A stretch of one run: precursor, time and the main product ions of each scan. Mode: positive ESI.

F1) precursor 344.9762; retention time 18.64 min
mass = [271.121,285.075,286.936,301.140,303.378,304.031,309.252,313.243,327.169,328.210]
abundance = [288,188,118,141,133,180,164,115,999,403]

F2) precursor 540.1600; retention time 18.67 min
mass = [149.045,151.042,281.051,282.051,283.049,284.049,285.046,301.060,303.057,419.033]
abundance = [464,319,283,283,999,350,394,605,214,640]

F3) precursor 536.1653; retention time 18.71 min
mass = [147.066,149.045,221.084,223.064,281.051,299.062,326.965,341.018,344.976,415.037]
abundance = [169,436,121,94,999,579,126,159,137,459]

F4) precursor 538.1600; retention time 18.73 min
mass = [147.066,149.045,281.051,282.052,283.048,299.061,300.063,301.059,343.016,417.034]
abundance = [241,656,919,401,999,483,230,583,219,886]

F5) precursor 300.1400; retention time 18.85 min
mass = [199.105,211.113,212.184,240.197,241.197,254.150,258.187,265.231,282.248,283.159]
abundance = [56,50,99,216,158,198,103,123,430,999]

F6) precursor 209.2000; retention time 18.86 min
mass = [139.112,149.032,152.128,163.084,165.017,167.018,181.146,182.199,191.101]
abundance = [232,767,32,31,43,582,35,385,999]

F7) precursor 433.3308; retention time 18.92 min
mass = [85.077,99.026,127.099,141.065,148.987,275.059,289.132,293.183,307.168,416.271]
abundance = [488,230,794,899,244,980,999,272,211,191]

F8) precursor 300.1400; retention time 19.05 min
mass = [171.136,189.155,240.066,241.027,242.164,245.016,259.059,264.012,282.180,283.122]
abundance = [35,36,54,70,78,46,57,48,320,999]

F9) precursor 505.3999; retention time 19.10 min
mass = [384.344,420.165,421.069,429.049,445.137,446.232,447.184,487.403,488.378,497.016]
abundance = [167,172,274,199,348,154,402,999,372,925]

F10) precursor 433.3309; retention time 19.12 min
mass = [85.088,99.074,127.098,141.074,148.976,275.029,289.115,293.121,307.148,415.214]
abundance = [407,184,644,747,207,950,999,274,228,159]

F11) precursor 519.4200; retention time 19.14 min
mass = [267.168,433.878,445.288,459.151,461.160,475.213,477.047,483.163,501.257,502.300]
abundance = [221,218,138,512,724,137,333,212,999,345]

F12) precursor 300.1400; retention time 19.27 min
mass = [223.016,240.053,253.168,256.239,264.170,265.246,270.029,282.268,283.125,300.144]
abundance = [19,47,22,18,47,30,18,114,213,999]

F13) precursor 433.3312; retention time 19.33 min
mass = [85.079,99.097,127.086,141.098,149.003,275.047,289.081,293.174,307.092,320.867]
abundance = [519,177,739,858,263,999,976,243,211,147]

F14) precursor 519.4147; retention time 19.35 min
mass = [403.281,435.187,443.068,445.307,459.180,461.197,483.338,484.328,501.321,502.433]
abundance = [139,136,107,153,359,599,134,160,999,233]

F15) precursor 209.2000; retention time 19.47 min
mass = [139.142,149.054,166.174,167.042,173.204,182.189,191.155]
abundance = [266,775,55,524,42,562,999]

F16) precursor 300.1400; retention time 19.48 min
mass = [240.111,241.060,242.095,245.208,254.320,255.248,264.242,281.345,282.241,283.183]
abundance = [157,165,102,104,87,94,79,97,576,999]

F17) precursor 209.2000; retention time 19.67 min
mass = [135.100,139.061,149.021,151.135,152.157,153.083,163.141,167.024,182.207,191.005]
abundance = [64,327,786,58,41,83,54,474,455,999]

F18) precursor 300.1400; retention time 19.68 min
mass = [106.127,159.962,170.107,177.105,211.240,212.163,240.026,242.155,264.276,283.176]
abundance = [68,82,62,61,86,89,92,200,79,999]

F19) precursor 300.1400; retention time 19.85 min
mass = [145.108,195.221,212.152,241.023,254.264,258.252,270.277,281.275,282.333,283.217]
abundance = [63,146,167,312,198,60,93,95,774,999]

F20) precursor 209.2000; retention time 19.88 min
mass = [121.134,139.170,149.004,163.128,165.117,166.990,177.180,181.111,182.203,191.096]
abundance = [36,266,835,47,32,552,38,54,429,999]

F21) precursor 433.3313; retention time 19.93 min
mass = [85.067,127.104,141.086,148.982,275.059,289.055,293.091,307.125,415.167,416.156]
abundance = [396,622,832,217,999,804,271,177,160,160]

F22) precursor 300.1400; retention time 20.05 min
mass = [199.018,204.183,214.936,219.120,240.109,242.008,259.076,264.090,282.307,283.142]
abundance = [81,58,94,82,157,103,118,74,527,999]

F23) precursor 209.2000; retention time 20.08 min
mass = [113.141,121.060,139.169,149.022,153.177,163.196,167.034,173.175,182.209,191.064]
abundance = [40,45,297,821,77,62,472,37,554,999]

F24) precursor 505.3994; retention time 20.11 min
mass = [329.371,393.291,420.351,429.134,447.236,448.198,487.430,488.379,496.806,497.592]
abundance = [229,198,262,229,403,279,999,811,617,206]

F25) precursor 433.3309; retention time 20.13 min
mass = [99.059,127.076,141.097,148.982,275.140,289.076,293.190,307.131,415.211,416.307]
abundance = [177,654,776,224,999,959,288,187,174,172]

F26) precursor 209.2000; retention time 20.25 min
mass = [135.142,139.090,148.986,151.129,153.088,163.174,167.020,181.154,182.212,191.085]
abundance = [45,273,829,49,63,73,507,52,434,999]

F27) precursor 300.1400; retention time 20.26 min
mass = [196.189,211.017,212.148,226.233,240.296,241.090,254.278,282.033,283.108,300.136]
abundance = [18,36,51,22,27,34,19,125,231,999]

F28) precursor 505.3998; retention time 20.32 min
mass = [375.369,420.302,421.018,445.260,447.208,459.556,469.318,487.344,488.311,496.854]
abundance = [161,181,267,373,506,259,246,999,536,991]

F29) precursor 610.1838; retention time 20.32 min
mass = [149.045,221.085,239.095,266.999,281.052,285.010,299.062,355.070,400.985,415.037]
abundance = [139,337,82,134,224,205,126,999,168,110]

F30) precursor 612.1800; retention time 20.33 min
mass = [149.045,221.085,223.081,281.051,283.049,285.010,355.070,356.071,357.068,402.983]
abundance = [180,345,148,179,148,172,571,357,999,194]

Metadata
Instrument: LTQ Velos ETD
Run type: blank
Method: LC-MS/MS lipidomics, positive mode
Study: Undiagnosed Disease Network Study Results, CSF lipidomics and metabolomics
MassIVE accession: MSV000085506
